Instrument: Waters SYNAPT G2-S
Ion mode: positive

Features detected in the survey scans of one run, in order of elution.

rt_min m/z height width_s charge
2.20 207.150 5.7e2 15 -
2.21 160.963 1.0e3 57 -
2.21 367.123 9.1e2 8 -
2.21 122.970 3.8e2 8 -
2.23 144.031 7.3e2 9 -
2.23 121.020 6.4e2 41 -
2.23 279.208 6.3e2 28 -
2.23 264.849 6.1e2 67 -
2.25 312.111 1.1e3 31 -
2.25 215.068 8.7e2 14 -
2.25 183.102 8.4e2 21 -
2.25 150.970 6.9e2 43 -
2.25 284.978 6.7e2 14 -
2.25 255.084 5.8e2 11 -
2.25 262.852 5.4e2 13 -
2.25 346.968 5.3e2 14 -
2.25 283.996 4.6e2 14 -
2.27 269.979 1.1e3 11 -
2.27 206.007 1.1e3 48 -
2.27 247.131 1.1e3 36 -
2.27 255.030 6.2e2 10 -
2.27 133.065 5.7e2 19 -
2.27 430.245 5.6e2 24 -
2.27 248.129 5.4e2 16 -
2.27 270.207 5.4e2 11 -
2.28 256.040 8.4e2 11 -
2.28 296.106 8.0e2 7 -
2.28 181.171 7.9e2 47 -
2.28 278.044 7.5e2 5 -
2.28 284.988 6.0e2 10 -
2.30 290.212 1.1e3 45 -
2.30 290.076 7.9e2 26 -
2.30 227.039 6.2e2 9 -
2.30 283.098 6.0e2 10 -
2.30 258.933 4.9e2 7 -
2.30 193.123 3.3e2 7 -
2.32 330.882 7.9e2 25 -
2.32 180.984 5.2e2 16 -
2.32 193.127 5.0e2 10 -
2.32 250.052 4.9e2 6 -
2.32 216.942 4.8e2 10 -
2.32 121.102 4.6e2 10 -
2.32 308.187 4.5e2 9 -
2.33 208.983 1.1e3 36 -
2.33 323.949 8.2e2 17 -
2.33 355.141 7.8e2 37 -
2.33 264.160 6.4e2 22 -
2.35 356.954 8.6e2 41 -
2.35 276.233 6.7e2 20 -
2.35 296.986 5.8e2 8 -
2.35 218.939 5.6e2 20 -
2.35 238.074 5.4e2 16 -
2.37 504.302 8.3e2 8 -
2.37 366.128 7.3e2 8 -
2.37 266.887 6.0e2 10 -
2.37 192.889 5.7e2 89 -
2.37 161.097 4.0e2 18 -
2.40 252.018 7.3e2 15 -
2.40 246.937 6.0e2 30 -
2.40 254.932 5.8e2 10 -
2.40 359.060 5.3e2 13 -
2.40 205.955 4.9e2 14 -
2.40 294.900 4.5e2 12 -
2.40 329.116 4.1e2 8 -
2.41 282.927 1.1e3 26 -
2.41 327.157 9.8e2 50 -
2.41 258.854 8.9e2 46 -
2.41 352.135 7.0e2 11 -
2.41 193.003 7.0e2 22 -
2.41 299.108 6.2e2 24 -
2.41 206.997 5.7e2 11 -
2.41 594.368 4.7e2 16 -
2.43 239.000 6.9e2 17 -
2.43 329.886 6.8e2 39 -
2.43 338.012 6.6e2 8 -
2.43 370.904 5.3e2 6 -
2.43 301.140 4.8e2 4 -
2.45 108.962 4.6e2 10 -
2.45 280.192 3.8e2 15 -
2.45 299.924 3.7e2 16 -
2.45 178.124 3.4e2 7 -
2.47 210.997 1.2e3 29 -
2.47 330.932 7.9e2 12 -
2.47 248.937 4.8e2 23 -
2.47 257.045 4.2e2 8 -
2.47 297.881 3.6e2 7 -
2.47 653.416 3.2e2 7 -
2.48 225.008 8.6e2 4 -
2.48 258.888 7.9e2 24 -
2.48 402.966 7.7e2 12 -
2.48 254.928 6.0e2 8 -
2.48 311.133 4.2e2 9 -
2.48 147.118 4.1e2 10 -
2.48 480.945 3.9e2 17 -
2.50 237.163 1.1e3 10 -
2.50 233.911 8.3e2 56 -
2.50 308.111 6.1e2 13 -
2.50 296.073 5.4e2 8 -
2.52 248.200 8.8e2 9 -
2.52 292.228 6.6e2 64 -
2.52 315.021 6.3e2 23 -
2.52 294.897 4.9e2 10 -
2.55 243.105 6.9e2 14 -
2.55 193.125 4.1e2 9 -
2.55 437.871 4.0e2 8 -
2.55 154.988 4.0e2 11 -
2.57 548.330 7.2e2 5 -
2.57 304.904 6.7e2 12 -
2.57 239.090 5.4e2 7 -
2.57 295.152 4.9e2 13 -
2.57 234.035 4.5e2 11 -
2.57 224.954 4.5e2 6 -
2.57 385.001 4.3e2 11 -
2.57 359.892 4.2e2 11 -
2.57 151.113 3.8e2 8 -
2.57 329.958 3.5e2 10 -
2.59 308.119 7.0e2 19 -
2.59 181.170 5.7e2 19 -
2.59 258.207 5.5e2 39 -
2.59 308.901 5.3e2 7 -
2.59 248.941 5.0e2 15 -
2.59 179.107 4.7e2 14 -
2.59 207.000 4.2e2 10 -
2.59 308.222 4.1e2 11 -
2.60 220.988 8.8e2 74 -
2.60 282.931 7.4e2 9 -
2.60 194.888 7.0e2 28 -
2.60 550.344 5.6e2 43 -
2.60 100.945 5.4e2 11 -
2.60 367.887 4.2e2 16 -
2.60 218.155 4.1e2 14 -
2.60 322.201 2.5e2 7 -
2.62 158.155 6.0e2 16 -
2.62 239.022 5.9e2 22 -
2.62 342.961 4.1e2 10 -
2.62 303.879 3.9e2 12 -
2.62 276.198 3.2e2 9 -
2.62 195.187 2.9e2 8 -
2.64 181.983 6.2e2 56 -
2.64 293.022 6.0e2 7 -
2.64 191.021 4.4e2 10 -
2.64 309.086 3.9e2 22 -
2.65 172.997 1.1e3 103 -
2.65 237.169 1.0e3 27 -
2.65 238.885 9.7e2 106 -
2.65 269.979 5.3e2 9 -
2.65 226.987 5.2e2 17 -
2.65 217.107 4.4e2 6 -
2.65 429.954 3.7e2 14 -
2.65 252.161 2.8e2 9 -
2.67 248.199 8.2e2 35 -
2.67 296.103 7.4e2 23 -
2.67 271.962 5.8e2 12 -
2.67 300.094 5.6e2 6 -
2.67 362.988 5.2e2 32 -
2.67 168.958 4.2e2 13 -
2.67 213.072 3.4e2 11 -
2.67 115.972 3.3e2 13 -
2.67 207.032 3.2e2 7 -
2.69 224.959 7.3e2 5 -
2.69 257.193 5.9e2 10 -
2.69 144.031 5.3e2 6 -
2.69 342.125 4.7e2 11 -
2.69 172.935 4.7e2 26 -
2.69 358.992 4.7e2 8 -
2.69 286.136 4.5e2 9 -
2.69 462.293 3.9e2 34 -
2.71 312.114 1.1e3 71 -
2.71 238.999 8.3e2 31 -
2.71 266.884 8.1e2 24 -
2.71 298.902 8.1e2 53 -
2.71 256.929 5.3e2 14 -
2.71 301.006 5.3e2 12 -
2.71 287.937 4.1e2 8 -
2.71 181.129 4.1e2 10 -
2.71 283.933 3.9e2 17 -
2.71 213.167 3.7e2 11 -
2.73 131.971 1.1e3 106 -
2.73 229.142 9.7e2 14 -
2.73 296.905 9.3e2 18 -
2.73 327.115 6.8e2 13 -
2.73 334.910 6.5e2 21 -
2.73 263.993 6.2e2 10 -
2.73 354.955 6.0e2 33 -
2.73 329.955 5.4e2 6 -
2.73 134.993 3.7e2 17 -
2.73 284.981 3.7e2 16 -
2.73 125.955 3.1e2 9 -
2.75 218.940 7.0e2 13 -
2.75 294.889 5.7e2 13 -
2.75 145.035 5.3e2 51 -
2.75 208.171 4.9e2 11 -
2.75 312.889 2.9e2 11 -
2.77 139.989 9.7e2 25 -
2.77 276.941 7.2e2 11 -
2.77 258.888 6.7e2 17 -
2.77 171.150 4.6e2 49 -
2.77 300.898 4.4e2 12 -
2.77 366.126 4.1e2 8 -
2.77 182.989 3.9e2 9 -
